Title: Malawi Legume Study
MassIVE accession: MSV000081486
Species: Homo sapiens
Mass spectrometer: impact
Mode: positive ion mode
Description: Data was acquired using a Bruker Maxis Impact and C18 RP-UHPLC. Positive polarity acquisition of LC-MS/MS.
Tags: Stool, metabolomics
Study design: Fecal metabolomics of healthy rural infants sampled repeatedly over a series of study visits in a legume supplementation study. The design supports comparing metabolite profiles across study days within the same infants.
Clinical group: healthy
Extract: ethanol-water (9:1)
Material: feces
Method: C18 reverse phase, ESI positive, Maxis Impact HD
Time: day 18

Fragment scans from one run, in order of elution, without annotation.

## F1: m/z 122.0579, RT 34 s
122.0577 100
120.0106 3
99.9480 3

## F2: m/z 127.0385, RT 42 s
127.0408 100
120.9661 6
114.0250 7
102.9906 5
102.9731 4
84.9608 31
82.0658 9
81.0302 5

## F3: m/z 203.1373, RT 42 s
203.1389 100
188.9739 8
176.0362 10
175.0526 12
172.9525 9
158.0343 9
157.1376 15
156.1403 27
132.1021 74
86.0982 22

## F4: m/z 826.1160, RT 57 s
653.9083 10
644.0248 12
622.0301 100
607.1028 13
478.0030 11
421.9807 11
248.9204 9
206.1036 21
205.1014 49
188.0741 46

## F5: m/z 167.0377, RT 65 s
167.0377 26
163.0270 6
162.0059 15
149.0089 7
145.0144 6
143.9997 33
125.0058 6
105.9628 5
102.9707 48
84.9599 100

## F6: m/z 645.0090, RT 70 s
645.0138 100
622.0396 18
597.2007 18
595.0137 22
501.9075 18
482.3706 18
434.0763 23
431.1166 22
303.2332 19
207.0235 19

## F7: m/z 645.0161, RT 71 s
645.0197 100
602.7375 22
546.6193 25
536.4245 22
470.3355 27
450.4721 20
423.8683 22
413.0172 22
149.0582 48
142.0562 23

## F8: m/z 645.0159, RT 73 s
645.0164 100
573.1381 28
506.7860 28
495.5047 29
481.6810 29
417.6876 39
359.2713 38
318.8162 28
266.9275 41
165.0435 32

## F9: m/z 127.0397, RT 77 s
127.0385 100
120.9825 6
116.9701 4
108.0430 5
102.9708 7
98.0222 3
87.0135 4
86.9558 3
84.9599 26
82.0635 2

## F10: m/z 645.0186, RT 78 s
645.0123 100
536.9949 30
528.8923 45
495.8859 35
466.5203 39
353.9081 29
315.9370 34
296.2022 30
292.8957 30
192.8894 31

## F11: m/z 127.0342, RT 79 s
120.9728 12
113.9617 19
102.9723 49
99.0040 23
84.9604 100

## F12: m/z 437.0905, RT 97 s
379.1453 6
331.0693 13
282.0256 10
257.0142 6
255.0067 6
238.0400 6
231.0421 19
230.0434 100
209.0134 5
162.0571 5

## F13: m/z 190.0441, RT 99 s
190.0480 44
184.9514 8
183.9548 8
172.9440 11
167.9853 18
163.0634 15
162.0573 100
161.0342 9
144.0441 18
102.9728 12

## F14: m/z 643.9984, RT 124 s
564.6354 97
538.0064 76
526.9429 81
509.9487 73
433.0914 78
420.9785 87
419.9790 78
360.8194 73
300.0271 100
299.9618 89

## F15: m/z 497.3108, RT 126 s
497.3082 100
488.5322 11
443.9445 11
432.5174 11
423.2404 11
420.0977 15
410.3257 11
369.0511 11
277.9596 10
204.0875 10

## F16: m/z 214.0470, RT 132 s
214.0468 100
187.0309 9
179.0493 10
149.9406 11
146.9916 9
143.9975 11
130.0638 9
125.9850 16
124.0477 10
84.9591 9

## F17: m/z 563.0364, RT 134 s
477.0394 9
462.9865 9
311.0186 18
308.1263 9
295.0065 16
293.1139 10
293.0149 100
271.0389 12
159.0994 8
156.0114 15

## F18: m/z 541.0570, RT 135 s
486.4794 6
286.0417 7
282.9706 6
273.8934 6
273.0223 15
272.0317 13
271.0333 100
238.0758 10
156.0116 81
109.0542 5

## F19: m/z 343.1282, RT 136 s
327.6612 58
325.1210 100
314.9650 62
259.0516 58
237.0835 55
227.1817 78
213.0593 91
137.0668 71
129.1122 60
126.0262 53

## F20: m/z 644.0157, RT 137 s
644.0110 100
544.1467 9
540.2639 7
486.5596 7
483.9650 10
468.8820 7
435.7212 11
377.9650 7
376.9941 7
342.9561 7

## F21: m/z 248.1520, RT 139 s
248.1502 43
229.2003 22
226.0935 8
226.0661 11
225.0916 100
219.0179 9
182.0682 8
155.1201 48
117.0557 9
107.0479 10

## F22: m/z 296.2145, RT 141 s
296.2122 100
273.9589 4
220.9809 4
159.1217 5
158.1190 8
137.1015 4
129.1033 4
100.0767 5
99.1090 4
84.0847 4

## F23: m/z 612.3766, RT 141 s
612.3791 11
533.2472 9
495.2881 17
482.0996 9
469.3605 12
438.9088 10
399.0089 9
394.9339 10
149.0235 9
118.0863 100

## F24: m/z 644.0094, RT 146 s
644.0071 100
557.2459 9
555.6288 8
548.4401 11
519.1516 9
440.9903 9
437.3931 8
364.3784 10
360.9619 10
326.0087 9

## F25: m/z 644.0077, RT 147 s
644.0102 100
578.2171 10
513.3993 12
513.2639 11
399.0305 12
341.9875 9
323.0368 13
185.0951 10
169.0329 13
136.0778 9

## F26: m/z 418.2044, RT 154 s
418.2063 60
399.2675 8
387.1516 9
265.0553 8
254.1581 17
253.1548 100
236.1275 60
165.0586 18
123.0441 37
86.0951 16

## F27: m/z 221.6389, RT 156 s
207.1187 13
206.1180 51
160.0445 3
150.0668 3
149.0631 6
146.1688 3
121.0654 5
117.1101 5
108.0526 17
107.0489 100

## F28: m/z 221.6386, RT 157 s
207.1209 6
206.1180 34
121.0675 4
108.0545 11
107.0491 100

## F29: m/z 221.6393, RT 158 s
207.1203 10
207.0364 4
206.1160 32
202.0396 3
199.9990 5
163.0045 6
157.0756 4
108.0520 8
107.0490 100

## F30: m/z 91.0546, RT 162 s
91.0546 100
88.0216 11

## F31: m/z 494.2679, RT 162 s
494.2612 100
492.2701 7
485.7777 12
467.8517 9
390.2281 7
345.1503 7
337.1000 10
300.1869 7
216.1025 9
128.1075 9

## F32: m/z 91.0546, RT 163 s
91.0548 100
88.0263 24
88.0046 10

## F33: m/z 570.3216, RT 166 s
570.3287 100
568.0800 49
476.2677 31
425.3420 30
423.0834 29
367.2387 31
347.1705 42
338.1119 30
318.0633 29
173.1352 31

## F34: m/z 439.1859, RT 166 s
439.1912 100
422.1543 20
323.0878 50
313.2076 14
298.0943 15
291.0574 16
256.0605 28
206.1168 21
202.0587 21
201.0549 57

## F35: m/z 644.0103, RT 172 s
644.0111 100
642.3942 12
619.9611 12
616.5305 11
551.8965 12
504.5002 10
373.3456 13
371.9726 10
249.0038 10
206.1683 10

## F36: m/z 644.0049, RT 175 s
644.0079 100
641.0063 7
602.9481 9
567.2811 7
558.7188 11
534.8914 9
522.4315 7
516.0800 10
481.2534 9
448.1367 8

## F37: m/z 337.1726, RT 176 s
317.0499 15
307.1162 15
305.9758 23
264.0307 16
225.0877 18
191.0464 16
182.0807 42
181.9944 18
165.0669 26
164.0712 100

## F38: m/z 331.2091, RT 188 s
331.2075 100
298.9147 9
269.2044 12
247.0378 8
211.1253 8
160.1306 8
149.0608 33
144.0347 7
127.0390 7
105.0350 8

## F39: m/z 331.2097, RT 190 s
331.2112 100
329.1927 14
307.9073 3
268.9627 3
261.9775 3
258.0901 3
164.9187 3
149.0601 14
147.0801 3
85.0993 3

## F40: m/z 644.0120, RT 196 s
644.0103 100
640.9019 10
611.2752 11
558.7759 14
447.0375 12
343.1700 12
342.0253 11
332.1430 13
255.0892 13
135.0021 10

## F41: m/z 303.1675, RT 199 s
303.1688 27
286.1098 8
285.1229 15
257.1288 10
229.1425 8
227.0676 7
181.1059 20
180.1018 100
138.0888 12
124.0769 11

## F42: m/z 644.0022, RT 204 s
575.8073 75
571.5981 100
474.2083 77
472.8322 80
407.2510 77
367.1567 89
287.1185 73
254.9665 73
220.0351 93
202.0484 73

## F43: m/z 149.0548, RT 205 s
143.0254 100
122.0208 88
105.0390 61
104.0092 79

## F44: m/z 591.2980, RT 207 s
589.3054 29
588.2822 8
512.7820 6
482.4251 6
466.2305 9
344.1673 16
343.1633 100
287.8456 6
283.1492 5
226.1429 5

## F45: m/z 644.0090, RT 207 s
644.0099 100
634.6075 14
567.2236 10
454.6817 10
424.9481 10
370.9048 10
337.0946 14
331.0689 11
236.9750 9
220.1167 10

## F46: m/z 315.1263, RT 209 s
297.1243 14
287.1464 11
225.0193 12
199.1027 10
175.1272 10
168.1568 10
150.0646 10
149.0614 100
149.0137 12
105.0345 15

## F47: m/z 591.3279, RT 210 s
591.3215 70
589.3148 10
588.3076 9
466.2365 9
344.1667 15
343.1639 100
298.1708 8
269.1314 9
254.1399 9
164.0689 8

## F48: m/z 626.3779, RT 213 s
624.0386 29
623.0306 100
622.9641 7
622.0322 9
541.9978 4
541.0018 13
479.0008 4
393.9745 7
288.9371 4
243.9364 4

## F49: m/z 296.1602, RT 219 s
296.1603 59
285.1558 36
283.1153 10
241.1598 10
221.0778 11
211.1267 18
164.0673 11
126.0864 10
125.0822 83
124.0758 100

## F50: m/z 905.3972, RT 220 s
905.3935 100
824.4821 6
784.5683 6
738.0346 5
720.3707 7
612.5582 5
424.1726 6
326.1113 5
177.0508 9
133.0367 6

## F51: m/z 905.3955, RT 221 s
905.4047 100
886.6011 13
765.0234 10
627.9147 10
600.0573 9
598.2102 9
597.2020 9
397.2371 9
361.9162 9
317.0822 9

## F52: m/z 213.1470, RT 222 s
213.1437 100
189.1343 8
189.0138 7
188.9313 8
183.0694 8
178.0050 7
175.9862 8
170.9677 10
151.0620 6
143.9941 10

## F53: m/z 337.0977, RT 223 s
326.1871 13
325.1252 11
324.1459 100
315.1366 24
283.1546 17
248.7533 13
240.1056 11
190.9635 16
182.0779 12
163.0734 11

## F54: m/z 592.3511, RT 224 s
467.2399 4
466.2322 5
344.1688 22
343.1651 100
211.1225 3

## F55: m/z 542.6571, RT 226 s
540.3053 56
464.1305 67
463.2478 49
452.2781 47
373.2661 47
301.1819 46
265.1694 46
210.1152 60
156.0768 80
89.0597 100

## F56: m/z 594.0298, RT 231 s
592.3217 43
591.3176 85
468.2459 4
467.2374 5
466.2320 3
345.1706 5
344.1676 27
343.1654 100
211.1246 4
164.0714 4

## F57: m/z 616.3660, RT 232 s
540.0089 81
477.9941 89
331.9540 59
329.9652 48
289.9458 71
287.9458 59
247.9348 59
246.9221 47
245.9406 100
124.0824 56

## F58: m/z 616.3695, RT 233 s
613.3045 64
540.0129 100
477.9909 68
413.9736 59
331.9517 84
269.9401 65
248.9162 61
247.9254 59
246.9198 69
245.9357 80

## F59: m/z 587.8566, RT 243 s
466.2304 5
464.2139 9
344.1688 31
343.1642 100
232.1292 6
221.1355 4
177.1132 6
168.1047 6
133.0842 7
89.0603 13

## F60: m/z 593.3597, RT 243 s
591.3198 58
468.2480 4
467.2422 4
466.2372 7
345.1682 4
344.1672 26
343.1643 100
211.1216 4
210.1161 5
89.0602 9

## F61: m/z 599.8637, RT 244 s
221.1419 27
178.1137 19
177.1133 98
155.1014 48
146.0932 51
133.0867 81
124.0812 46
102.0673 30
89.0600 100
87.0456 58

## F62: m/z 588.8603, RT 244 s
467.2434 7
466.2333 6
465.2199 7
464.2186 12
346.1927 6
344.1675 14
343.1644 100
343.1036 5
133.0852 5
89.0631 5

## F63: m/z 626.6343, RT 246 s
624.0305 28
623.0301 100
622.9531 11
541.0124 11
267.9415 10
221.1398 16
177.1143 14
133.0870 17
124.0813 15
102.0662 11

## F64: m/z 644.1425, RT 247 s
243.1520 17
232.1246 19
188.1045 20
177.1118 81
166.0912 19
155.0954 27
146.0911 17
133.0849 100
102.0684 49
89.0602 67

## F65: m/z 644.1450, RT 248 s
243.1474 15
221.1341 26
219.1174 13
199.1274 14
177.1129 81
146.1020 14
134.0922 23
133.0871 100
124.0810 21
89.0604 38

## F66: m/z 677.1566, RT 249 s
265.1674 19
243.1510 43
221.1377 35
210.1198 19
177.1119 71
155.1020 25
146.0960 32
133.0848 100
89.0586 73
87.0458 57

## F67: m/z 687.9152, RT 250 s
309.1927 18
266.1779 15
221.1420 34
203.1228 15
199.1236 37
177.1136 81
134.0902 29
133.0877 100
89.0601 29
87.0458 28

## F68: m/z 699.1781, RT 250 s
221.1378 36
210.1191 12
199.1246 22
177.1116 73
168.1048 21
146.0959 17
133.0856 100
102.0683 13
89.0613 49
80.0555 11

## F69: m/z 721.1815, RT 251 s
243.1512 22
199.1230 30
177.1131 58
155.0985 46
146.0917 31
133.0869 87
124.0801 43
102.0681 30
89.0611 100
80.0549 27

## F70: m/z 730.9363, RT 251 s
265.1640 17
243.1525 18
221.1379 18
199.1229 28
177.1134 48
133.0860 77
124.0808 15
102.0666 15
89.0604 100
87.0460 38

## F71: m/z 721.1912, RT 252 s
265.1582 20
221.1365 43
199.1249 23
177.1110 93
166.0971 20
155.1014 34
133.0859 73
124.0793 27
117.0944 20
89.0610 100

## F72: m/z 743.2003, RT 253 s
243.1519 34
221.1365 43
199.1260 24
188.1033 19
177.1133 86
155.0992 22
134.0878 25
133.0852 100
102.0698 26
89.0609 56

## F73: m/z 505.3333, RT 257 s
505.3309 100
294.8391 7
251.0778 7
233.0699 7
225.1116 6
188.0979 6
177.1129 6
144.0776 9
133.0842 6
89.0601 13

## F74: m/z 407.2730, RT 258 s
407.2742 23
390.2698 24
389.2650 70
372.2580 14
371.2575 67
354.2498 31
353.2452 100
307.2402 21
243.1376 22
213.1628 16

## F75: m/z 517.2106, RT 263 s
517.2131 24
452.8937 13
403.7029 13
146.0934 30
142.9362 100
133.0829 20
124.0779 27
90.0614 13
89.0586 33
80.0533 16

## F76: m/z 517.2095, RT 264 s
517.2114 56
233.0634 19
177.1094 51
168.1005 27
155.0972 19
142.9363 58
133.0833 100
124.0796 29
89.0584 61
80.0536 52

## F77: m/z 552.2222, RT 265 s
530.2078 27
529.2041 100
511.1971 22
493.1881 14
431.2388 20
413.2305 47
177.1089 26
133.0828 25
124.0799 16
89.0573 21

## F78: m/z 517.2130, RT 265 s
517.2110 56
177.1085 26
175.0824 19
146.0932 17
142.9365 100
133.0823 18
124.0801 30
102.0658 39
89.0587 52
87.0415 30

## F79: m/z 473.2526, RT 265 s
471.3214 10
375.2871 16
359.2812 8
358.2755 21
357.2704 100
193.1163 7
163.1465 8
136.1194 7
135.1143 19
133.0959 16

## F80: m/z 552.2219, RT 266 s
530.2088 31
529.2054 100
511.1956 29
493.1887 36
413.2314 38
395.2177 21
177.1098 23
133.0836 18
102.0640 15
89.0589 22

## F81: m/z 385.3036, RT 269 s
385.3009 100
383.3205 16
369.1266 9
367.2902 20
271.0324 10
213.1553 10
161.1315 11
133.1045 9
129.0914 14
95.0858 9

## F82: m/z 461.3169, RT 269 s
461.3161 100
443.2373 8
434.1538 8
427.2827 11
411.0844 8
276.8988 11
266.0818 9
253.1230 9
228.9399 9
159.1152 8

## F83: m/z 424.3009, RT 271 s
424.3049 21
373.2575 11
372.2557 21
371.2550 100
368.8093 10
353.2389 22
335.2376 9
214.9488 9
187.1548 10
147.1134 9

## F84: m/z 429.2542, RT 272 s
429.2548 100
427.2154 4
418.2499 3
395.1961 3
375.2781 3
304.1207 5
297.1197 3
232.1214 3
232.0981 3
139.1098 3

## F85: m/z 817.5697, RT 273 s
817.5701 21
799.5582 5
391.2771 5
374.2711 17
373.2675 59
356.2605 24
355.2576 100
337.2461 4
245.1483 4
213.1607 4

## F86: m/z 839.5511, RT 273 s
839.5497 22
632.9033 3
632.4047 4
449.2809 6
433.2756 5
432.2730 23
431.2699 100
373.2674 5
356.2614 7
355.2571 11

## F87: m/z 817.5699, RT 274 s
817.5700 21
799.5634 6
391.2770 5
374.2720 17
373.2682 62
357.2620 4
356.2609 27
355.2576 100
337.2481 6
245.1506 5

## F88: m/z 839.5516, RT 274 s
839.5513 24
449.2808 6
433.2763 4
432.2737 26
431.2700 100
374.2711 4
373.2668 4
356.2603 7
355.2573 9

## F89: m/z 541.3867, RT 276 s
541.3804 13
459.3367 13
442.3379 13
441.3307 100
355.2493 15
233.1706 32
205.1024 12
175.1257 19
162.1118 16
117.0895 65

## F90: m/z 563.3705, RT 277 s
563.3687 100
561.2758 3
498.8430 4
466.1305 3
237.1400 4
171.0851 3
155.0860 3
142.9342 3
133.0887 4
102.0718 2

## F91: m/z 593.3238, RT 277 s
593.3281 18
591.3067 24
573.2650 22
344.1664 33
343.1615 100
304.1670 13
303.1665 64
181.1017 11
180.0991 50
164.0671 9

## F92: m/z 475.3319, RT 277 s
475.3309 100
469.8174 8
399.2628 8
357.2748 10
352.1753 7
306.2155 7
256.9787 10
149.1317 7
124.0570 7
118.1454 9

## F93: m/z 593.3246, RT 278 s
591.3149 43
573.2822 10
468.2431 26
344.1663 40
343.1612 84
304.1689 26
303.1657 84
181.0983 12
180.0999 100
124.0741 12

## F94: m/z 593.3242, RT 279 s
593.3273 18
591.3104 56
573.2717 13
468.2394 17
344.1664 30
343.1607 92
304.1656 15
303.1648 100
180.0987 86
124.0754 11

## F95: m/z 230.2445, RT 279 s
230.2447 100
216.9977 4
212.2298 7
194.0925 6
188.9882 6
170.9912 10
155.9682 8
144.0971 8
85.1003 12
83.0845 6

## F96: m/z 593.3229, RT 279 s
593.3204 32
591.3087 39
573.2696 13
468.2404 18
344.1696 10
343.1608 53
304.1721 16
303.1660 100
181.1033 9
180.0988 88

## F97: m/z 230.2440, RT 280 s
230.2476 100
218.1200 6
213.2398 8
212.2356 6
200.1220 8
191.9564 6
172.9941 10
133.0387 8
101.0015 11
83.0840 7

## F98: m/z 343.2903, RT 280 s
299.2041 11
254.0654 10
241.2337 25
240.2296 100
227.0527 10
149.1340 11
124.0787 11
123.1046 11
93.0745 15
87.0986 12

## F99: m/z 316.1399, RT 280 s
303.1649 32
242.0686 14
240.0496 31
222.0381 27
196.0587 11
181.1046 21
180.0985 100
149.0582 50
124.0742 20
121.0853 12

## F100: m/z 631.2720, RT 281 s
631.2753 100
508.1883 13
377.1385 15
366.1434 20
365.1319 49
347.1219 71
303.1619 14
254.0730 12
236.0550 15
140.0673 12
